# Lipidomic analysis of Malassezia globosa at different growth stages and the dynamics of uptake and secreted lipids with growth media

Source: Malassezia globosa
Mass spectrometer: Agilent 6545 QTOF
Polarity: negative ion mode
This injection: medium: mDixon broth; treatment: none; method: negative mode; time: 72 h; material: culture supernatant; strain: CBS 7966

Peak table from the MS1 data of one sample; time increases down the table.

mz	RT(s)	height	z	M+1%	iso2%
460.333	1282	9.3e2	-	-	-
187.004	1282	2.3e3	-	-	-
145.049	1282	1.8e3	-	-	-
428.272	1282	1.5e3	-	-	-
444.322	1282	1.4e3	-	-	-
413.310	1282	1.3e3	-	-	-
203.000	1282	1.1e3	-	-	-
813.601	1282	1.1e3	1	60	-
284.269	1282	9.7e2	-	-	-
149.009	1282	9.3e2	-	-	-
607.461	1282	9.2e2	-	-	-
218.053	1283	2.0e3	-	-	-
487.364	1283	1.8e3	-	-	-
527.450	1283	1.6e3	-	-	-
501.362	1283	1.5e3	-	-	-
203.017	1283	1.2e3	-	-	-
1453.336	1283	1.1e3	-	-	-
415.321	1283	1.8e3	-	-	-
115.002	1283	1.7e3	-	-	-
134.895	1283	1.5e3	-	-	-
261.004	1283	1.4e3	-	-	-
160.007	1283	1.3e3	-	-	-
157.012	1283	1.2e3	-	-	-
313.219	1283	1.2e3	-	-	-
144.053	1283	1.0e3	-	-	-
274.060	1283	1.0e3	-	-	-
418.326	1283	2.0e3	-	-	-
290.055	1283	1.5e3	-	-	-
500.364	1284	9.5e2	-	-	-
461.330	1284	1.8e3	-	-	-
157.015	1284	1.0e3	-	-	-
186.007	1285	2.4e3	-	-	-
472.316	1285	1.6e3	-	-	-
248.972	1285	9.0e2	-	-	-
104.021	1286	1.1e3	-	-	-
415.314	1286	1.4e3	-	-	-
204.018	1286	1.8e3	-	-	-
157.012	1287	1.2e3	-	-	-
114.006	1287	1.1e3	-	-	-
415.324	1288	1.2e3	-	-	-
321.212	1288	9.6e2	-	-	-
186.957	1290	1.0e3	-	-	-
415.308	1290	1.3e3	-	-	-
556.373	1293	1.0e3	-	-	-
118.996	1293	9.9e2	-	-	-
783.563	1294	9.9e2	-	-	-
415.307	1296	1.5e3	-	-	-
558.330	1296	9.2e2	-	-	-
1671.398	1298	9.8e2	1	127	-
255.233	1298	9.2e2	-	-	-
104.000	1299	9.3e2	-	-	-
415.316	1300	1.4e3	-	-	-
248.972	1300	1.0e3	-	-	-
824.634	1300	9.7e2	-	-	-
247.062	1301	9.3e2	-	-	-
461.330	1302	9.8e2	-	-	-
313.080	1302	1.7e3	-	-	-
163.003	1304	1.4e3	-	-	-
191.015	1304	1.4e3	-	-	-
207.011	1304	1.3e3	-	-	-
265.148	1305	1.4e3	-	-	-
490.318	1305	1.1e3	-	-	-
202.019	1306	1.3e3	-	-	-
513.329	1306	1.1e3	-	-	-
530.320	1306	1.5e3	-	-	-
326.189	1306	1.3e3	-	-	-
118.996	1308	1.4e3	-	-	-
340.204	1308	9.4e2	-	-	-
294.182	1308	9.3e2	-	-	-
1641.351	1308	1.8e3	1	116	-
531.318	1309	2.0e3	-	-	-
1527.355	1309	1.9e3	-	-	-
297.047	1309	1.4e3	-	-	-
381.233	1309	1.3e3	-	-	-
218.928	1309	1.2e3	-	-	-
1646.346	1309	1.1e3	1	64	-
223.029	1310	2.2e3	-	-	-
532.318	1310	1.0e3	-	-	-
203.018	1311	1.5e3	-	-	-
475.311	1311	9.9e2	-	-	-
142.925	1312	1.0e3	-	-	-
175.874	1312	9.8e2	-	-	-
516.324	1312	1.9e3	-	-	-
112.007	1312	1.3e3	-	-	-
559.325	1312	9.9e2	-	-	-
339.329	1312	9.6e2	-	-	-
415.324	1313	1.7e3	-	-	-
429.304	1313	1.6e3	1	39	-
248.971	1313	1.0e3	-	-	-
147.009	1314	1.5e3	-	-	-
235.023	1314	1.0e3	-	-	-
248.961	1315	9.5e2	-	-	-
462.313	1315	1.1e3	-	-	-
826.632	1316	9.1e2	-	-	-
139.007	1316	1.7e3	-	-	-
190.019	1316	1.1e3	-	-	-
257.937	1317	9.6e2	-	-	-
129.021	1318	1.5e3	-	-	-
312.172	1318	1.1e3	-	-	-
756.628	1318	1.4e3	-	-	-
825.631	1318	1.3e3	-	-	-
461.330	1318	1.3e3	-	-	-
104.001	1319	1.0e3	-	-	-
189.022	1319	1.1e3	-	-	-
116.928	1320	1.5e3	-	-	-
558.316	1321	1.1e3	-	-	-
165.001	1322	9.1e2	-	-	-
413.309	1323	1.7e3	-	-	-
203.000	1323	1.1e3	-	-	-
231.015	1323	9.4e2	-	-	-
474.316	1323	2.1e3	-	-	-
156.014	1323	1.0e3	-	-	-
255.234	1323	9.3e2	-	-	-
763.603	1324	2.2e3	-	-	-
453.290	1324	2.2e3	1	28	22
275.056	1324	1.6e3	-	-	-
274.059	1324	1.4e3	-	-	-
471.334	1324	1.2e3	-	-	-
313.218	1324	1.2e3	-	-	-
371.261	1324	1.1e3	-	-	-
247.062	1324	1.0e3	-	-	-
509.317	1324	2.0e3	1	44	-
416.325	1324	1.7e3	-	-	-
444.322	1324	1.5e3	-	-	-
104.021	1324	1.5e3	-	-	-
431.300	1324	1.4e3	-	-	-
487.362	1324	1.4e3	1	44	-
1454.337	1324	1.1e3	-	-	-
607.460	1324	1.1e3	-	-	-
309.175	1324	1.0e3	-	-	-
297.048	1324	2.3e3	-	-	-
233.009	1324	2.3e3	-	-	-
145.049	1324	1.7e3	-	-	-
1527.354	1324	1.6e3	1	119	-
144.052	1324	1.5e3	-	-	-
713.623	1324	1.4e3	-	-	-
260.007	1324	1.1e3	-	-	-
289.059	1324	9.4e2	-	-	-
313.079	1325	2.2e3	-	-	-
529.464	1325	1.4e3	-	-	-
200.059	1325	1.2e3	-	-	-
399.294	1325	1.1e3	-	-	-
191.001	1325	2.3e3	-	-	-
290.055	1325	2.3e3	-	-	-
105.017	1325	2.0e3	-	-	-
446.319	1325	1.8e3	-	-	-
371.067	1325	1.7e3	-	-	-
1455.336	1325	1.2e3	1	80	47
240.062	1325	1.2e3	-	-	-
224.029	1325	1.2e3	-	-	-
161.005	1325	1.1e3	-	-	-
783.564	1325	1.1e3	-	-	-
412.312	1325	9.6e2	-	-	-
461.328	1325	1.5e3	-	-	-
500.366	1325	1.3e3	-	-	-
114.005	1325	1.3e3	-	-	-
149.008	1325	9.4e2	-	-	-
115.002	1326	1.8e3	-	-	-
414.311	1326	1.3e3	-	-	-
428.272	1326	2.3e3	-	-	-
460.332	1326	1.3e3	-	-	-
443.319	1326	1.2e3	-	-	-
221.155	1326	9.3e2	-	-	-
399.312	1326	1.7e3	-	-	-
261.004	1326	1.6e3	-	-	-
528.453	1326	1.0e3	-	-	-
205.014	1327	2.2e3	-	-	-
186.007	1327	2.4e3	-	-	-
452.296	1327	2.0e3	-	-	-
418.326	1327	1.4e3	-	-	-
768.624	1327	9.1e2	-	-	-
232.013	1327	2.0e3	-	-	-
414.327	1327	1.1e3	-	-	-
202.998	1328	9.2e2	-	-	-
415.322	1329	1.6e3	-	-	-
128.999	1330	1.2e3	-	-	-
559.314	1330	1.0e3	-	-	-
415.313	1331	1.4e3	-	-	-
128.001	1331	1.0e3	-	-	-
1745.417	1331	9.4e2	1	130	-
1748.414	1331	1.2e3	1	99	58
1058.224	1331	9.4e2	-	-	-
1056.726	1332	1.1e3	2	75	-
1747.414	1332	1.3e3	-	-	-
1057.722	1333	1.2e3	-	-	-
1911.450	1333	1.0e3	-	-	-
501.308	1334	1.3e3	-	-	-
542.320	1335	1.1e3	-	-	-
175.003	1336	1.5e3	-	-	-
309.175	1337	9.6e2	-	-	-
175.873	1338	9.1e2	-	-	-
415.311	1339	1.8e3	-	-	-
559.311	1339	9.4e2	-	-	-
218.928	1340	1.5e3	-	-	-
233.009	1340	2.0e3	-	-	-
335.013	1340	9.2e2	-	-	-
593.132	1341	1.2e3	-	-	-
255.233	1341	9.8e2	-	-	-
163.004	1341	1.1e3	-	-	-
118.996	1342	1.4e3	-	-	-
